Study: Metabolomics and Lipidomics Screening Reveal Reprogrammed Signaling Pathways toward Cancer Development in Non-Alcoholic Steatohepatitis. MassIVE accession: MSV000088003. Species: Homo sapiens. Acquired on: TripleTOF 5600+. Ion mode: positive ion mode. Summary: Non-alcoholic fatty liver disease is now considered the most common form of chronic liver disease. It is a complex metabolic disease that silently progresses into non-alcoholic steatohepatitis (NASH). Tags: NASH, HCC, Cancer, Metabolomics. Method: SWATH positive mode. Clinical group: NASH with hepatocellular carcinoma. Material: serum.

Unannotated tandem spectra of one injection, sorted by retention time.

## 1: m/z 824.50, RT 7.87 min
m=445.2519 i=9; m=574.2931 i=9; m=645.3294 i=16; m=758.4155 i=11; m=760.3450 i=11; m=761.2740 i=7; m=771.3374 i=6; m=808.8349 i=46; m=809.3365 i=100; m=809.8393 i=74; m=810.3408 i=19; m=819.8287 i=33; m=820.3276 i=47; m=820.8299 i=12

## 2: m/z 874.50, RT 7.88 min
m=733.3274 i=42; m=850.7927 i=51; m=852.5051 i=45; m=853.4987 i=41; m=857.7817 i=79; m=858.2881 i=65; m=858.7840 i=76; m=860.4833 i=62; m=861.2772 i=41; m=864.4628 i=100; m=865.4683 i=41; m=865.7734 i=57; m=868.7737 i=52; m=869.2735 i=45

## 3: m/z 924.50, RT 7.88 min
m=733.3340 i=18; m=808.8383 i=20; m=809.3490 i=17; m=904.5010 i=12; m=905.4879 i=100; m=906.4885 i=51; m=907.5046 i=18; m=907.5596 i=17; m=908.5024 i=21; m=914.1847 i=16; m=914.5200 i=19; m=915.5317 i=12; m=916.5231 i=12; m=921.1899 i=13

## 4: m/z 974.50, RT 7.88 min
m=733.3330 i=54; m=733.8344 i=48; m=752.3065 i=24; m=951.4109 i=100; m=952.4054 i=56; m=953.8616 i=35; m=959.5547 i=58; m=960.5620 i=33; m=961.5233 i=39; m=967.1870 i=25; m=967.5316 i=24; m=968.5075 i=24; m=971.5556 i=73; m=972.5569 i=43

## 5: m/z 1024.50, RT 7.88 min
m=733.3307 i=7; m=733.8444 i=4; m=744.3343 i=4; m=752.3159 i=5; m=808.8405 i=15; m=809.3446 i=14; m=809.8404 i=9; m=1003.5460 i=11; m=1004.5518 i=5; m=1005.5513 i=8; m=1006.5551 i=5; m=1020.5187 i=100; m=1021.5222 i=56; m=1022.5239 i=20

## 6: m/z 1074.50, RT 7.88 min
m=808.8401 i=100; m=809.3342 i=81; m=809.8359 i=44; m=819.8206 i=35; m=820.3328 i=23; m=827.8182 i=29; m=1054.5868 i=25; m=1056.5994 i=31; m=1058.4579 i=43; m=1059.4661 i=25; m=1060.4720 i=28; m=1060.6427 i=36; m=1070.6079 i=25; m=1071.6375 i=25

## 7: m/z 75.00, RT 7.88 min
m=53.0013 i=8; m=53.0366 i=8; m=55.0534 i=3; m=56.0512 i=3; m=57.0623 i=4; m=58.0656 i=6; m=59.0500 i=100; m=60.0447 i=10; m=60.0790 i=5; m=61.0320 i=32; m=69.0417 i=18; m=70.0630 i=4; m=72.0418 i=4; m=72.0801 i=3

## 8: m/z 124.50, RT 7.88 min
m=55.0536 i=19; m=58.0645 i=99; m=59.0491 i=48; m=59.0715 i=25; m=65.0375 i=28; m=70.0635 i=13; m=72.0816 i=17; m=73.0642 i=32; m=77.0398 i=20; m=91.0535 i=16; m=93.0653 i=13; m=109.0100 i=14; m=118.0868 i=100; m=121.0291 i=15

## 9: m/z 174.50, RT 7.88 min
m=73.0636 i=31; m=91.0526 i=61; m=103.0423 i=29; m=133.0626 i=33; m=135.1042 i=30; m=141.9581 i=31; m=142.1220 i=65; m=143.1095 i=39; m=149.0213 i=85; m=158.1154 i=25; m=159.0693 i=27; m=160.0997 i=28; m=162.1112 i=100; m=163.0385 i=48

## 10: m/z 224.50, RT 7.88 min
m=100.0745 i=25; m=142.1232 i=48; m=146.0636 i=17; m=149.0233 i=66; m=159.0662 i=34; m=173.0854 i=21; m=177.1288 i=21; m=201.1610 i=100; m=202.1634 i=19; m=203.1466 i=20; m=205.1586 i=76; m=209.1037 i=23; m=216.1630 i=24; m=220.1834 i=33

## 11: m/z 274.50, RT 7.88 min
m=57.0694 i=3; m=119.0839 i=2; m=121.0273 i=5; m=133.0889 i=2; m=149.0227 i=100; m=150.0253 i=10; m=161.0948 i=2; m=201.0444 i=3; m=205.0859 i=10; m=239.1490 i=4; m=254.1391 i=2; m=258.1108 i=3; m=265.1197 i=2; m=270.2798 i=3

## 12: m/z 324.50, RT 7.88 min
m=133.0866 i=30; m=152.1075 i=32; m=177.1116 i=29; m=197.9275 i=40; m=217.0938 i=29; m=287.0988 i=30; m=289.1168 i=100; m=297.1543 i=36; m=301.1375 i=67; m=302.1552 i=38; m=303.1375 i=50; m=304.1971 i=38; m=311.2077 i=35; m=317.1187 i=56

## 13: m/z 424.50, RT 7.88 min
m=89.0602 i=18; m=133.0855 i=31; m=177.1124 i=15; m=207.0323 i=11; m=295.1050 i=14; m=395.2404 i=13; m=401.2438 i=10; m=404.1844 i=12; m=405.1661 i=12; m=405.2600 i=12; m=409.1807 i=10; m=411.2195 i=15; m=415.2533 i=100; m=416.2586 i=44

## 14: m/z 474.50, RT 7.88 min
m=89.0592 i=22; m=133.0852 i=48; m=177.1117 i=30; m=221.1395 i=9; m=265.1664 i=7; m=371.2273 i=7; m=415.2562 i=9; m=445.1195 i=6; m=445.2553 i=10; m=453.2115 i=15; m=455.2502 i=10; m=459.2802 i=100; m=460.2857 i=45; m=461.2880 i=11

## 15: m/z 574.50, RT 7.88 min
m=133.0841 i=10; m=177.1101 i=6; m=261.1325 i=7; m=305.1546 i=6; m=543.2992 i=62; m=544.3029 i=21; m=557.2592 i=7; m=558.2515 i=5; m=560.3260 i=100; m=561.3337 i=34; m=562.3330 i=13; m=564.3456 i=6; m=565.2799 i=46; m=566.2883 i=17

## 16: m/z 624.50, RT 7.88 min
m=120.0797 i=14; m=403.1598 i=18; m=431.1573 i=17; m=445.2515 i=38; m=574.2947 i=48; m=575.2976 i=14; m=603.7911 i=100; m=604.2953 i=88; m=604.7971 i=38; m=605.3360 i=20; m=610.3470 i=19; m=614.7830 i=53; m=615.2841 i=44; m=622.7686 i=34

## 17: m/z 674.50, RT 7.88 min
m=445.2491 i=41; m=574.2958 i=37; m=641.8964 i=24; m=642.3967 i=20; m=645.3328 i=100; m=646.3324 i=43; m=649.3726 i=17; m=649.8973 i=18; m=650.3915 i=21; m=651.2811 i=32; m=652.8171 i=33; m=653.3235 i=25; m=660.8843 i=16; m=666.3879 i=18

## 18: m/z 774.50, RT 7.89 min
m=752.3083 i=100; m=752.8092 i=84; m=753.3126 i=86; m=753.8114 i=28; m=755.3134 i=15; m=755.8148 i=11; m=763.2994 i=24; m=763.8026 i=22; m=764.3003 i=11; m=768.8487 i=27; m=769.3506 i=22; m=769.8494 i=10; m=771.2891 i=13; m=771.7917 i=11

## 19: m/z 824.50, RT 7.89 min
m=445.2536 i=8; m=574.2963 i=7; m=645.3342 i=12; m=758.4191 i=7; m=759.8470 i=6; m=760.3475 i=8; m=761.2798 i=6; m=808.8361 i=26; m=809.3378 i=100; m=809.8398 i=48; m=810.3433 i=24; m=819.8286 i=24; m=820.3309 i=19; m=820.8287 i=15

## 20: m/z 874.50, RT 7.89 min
m=850.7932 i=50; m=854.5031 i=32; m=857.7811 i=100; m=858.2842 i=57; m=858.7723 i=76; m=860.4841 i=59; m=860.7804 i=29; m=861.2889 i=44; m=861.4874 i=37; m=862.4865 i=34; m=864.4652 i=70; m=866.2726 i=34; m=868.7764 i=35; m=869.2818 i=30

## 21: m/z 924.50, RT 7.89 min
m=733.3404 i=31; m=733.8486 i=14; m=744.3265 i=17; m=744.8282 i=15; m=752.3161 i=14; m=808.8377 i=45; m=809.3365 i=36; m=902.5298 i=15; m=905.4974 i=100; m=906.4984 i=34; m=907.5499 i=58; m=908.5201 i=28; m=914.1866 i=20; m=914.5162 i=14

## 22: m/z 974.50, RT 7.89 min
m=733.3363 i=70; m=733.8386 i=51; m=734.3343 i=23; m=744.3218 i=23; m=951.4163 i=100; m=952.4139 i=51; m=953.8555 i=19; m=954.1881 i=30; m=959.5593 i=37; m=960.5655 i=29; m=961.5356 i=29; m=967.5220 i=37; m=971.5591 i=53; m=972.5638 i=32

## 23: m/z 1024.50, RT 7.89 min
m=733.3348 i=5; m=733.8394 i=4; m=744.3199 i=5; m=752.3115 i=4; m=808.8403 i=15; m=809.3408 i=12; m=809.8391 i=6; m=1003.5427 i=7; m=1004.5544 i=4; m=1005.5389 i=9; m=1019.5648 i=4; m=1020.5154 i=100; m=1021.5190 i=53; m=1022.5257 i=18

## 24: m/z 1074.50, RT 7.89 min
m=808.8340 i=100; m=809.3352 i=78; m=809.8370 i=40; m=819.8260 i=54; m=827.8152 i=33; m=828.3125 i=37; m=1055.5812 i=31; m=1056.6019 i=33; m=1058.4532 i=48; m=1059.4625 i=52; m=1060.6404 i=58; m=1061.6323 i=45; m=1070.6260 i=30; m=1072.5883 i=32

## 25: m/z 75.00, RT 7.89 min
m=53.0007 i=12; m=53.0367 i=4; m=55.0506 i=8; m=56.0498 i=6; m=58.0625 i=6; m=59.0493 i=100; m=60.0489 i=7; m=60.0791 i=6; m=61.0380 i=18; m=65.0384 i=3; m=67.0564 i=4; m=69.0416 i=9; m=72.0796 i=9; m=73.0626 i=3

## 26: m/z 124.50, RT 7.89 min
m=55.0529 i=11; m=58.0638 i=81; m=59.0476 i=39; m=59.0721 i=21; m=65.0370 i=23; m=70.0638 i=13; m=72.0810 i=14; m=73.0635 i=15; m=77.0392 i=16; m=79.0525 i=11; m=91.0521 i=12; m=107.0707 i=15; m=118.0849 i=100; m=121.0306 i=16

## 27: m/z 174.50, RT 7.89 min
m=55.0536 i=23; m=117.0599 i=27; m=120.0814 i=25; m=130.0858 i=26; m=135.0434 i=39; m=135.0972 i=35; m=142.1214 i=89; m=143.1112 i=31; m=149.0230 i=85; m=157.0986 i=34; m=158.0919 i=38; m=162.1102 i=100; m=163.0396 i=37; m=170.0950 i=25

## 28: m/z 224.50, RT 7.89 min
m=93.0685 i=27; m=100.0753 i=26; m=129.0694 i=21; m=142.0758 i=21; m=142.1235 i=64; m=149.0237 i=97; m=159.0663 i=45; m=165.0544 i=26; m=173.0889 i=32; m=177.0570 i=28; m=201.1606 i=100; m=205.1604 i=99; m=217.1092 i=21; m=220.1823 i=35

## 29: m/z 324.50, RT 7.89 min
m=89.0582 i=34; m=133.0868 i=38; m=195.1124 i=38; m=217.0943 i=40; m=265.1769 i=40; m=289.1204 i=43; m=301.1400 i=100; m=303.1464 i=52; m=304.2038 i=49; m=305.1628 i=37; m=309.1865 i=35; m=317.1224 i=62; m=321.1450 i=75; m=322.2109 i=54

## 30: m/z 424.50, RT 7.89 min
m=89.0587 i=19; m=133.0849 i=34; m=149.0239 i=10; m=177.1116 i=13; m=207.0331 i=12; m=221.1324 i=10; m=222.0818 i=9; m=295.1093 i=12; m=402.2478 i=9; m=409.1838 i=28; m=411.2300 i=10; m=415.2527 i=100; m=416.2631 i=26; m=419.7624 i=15
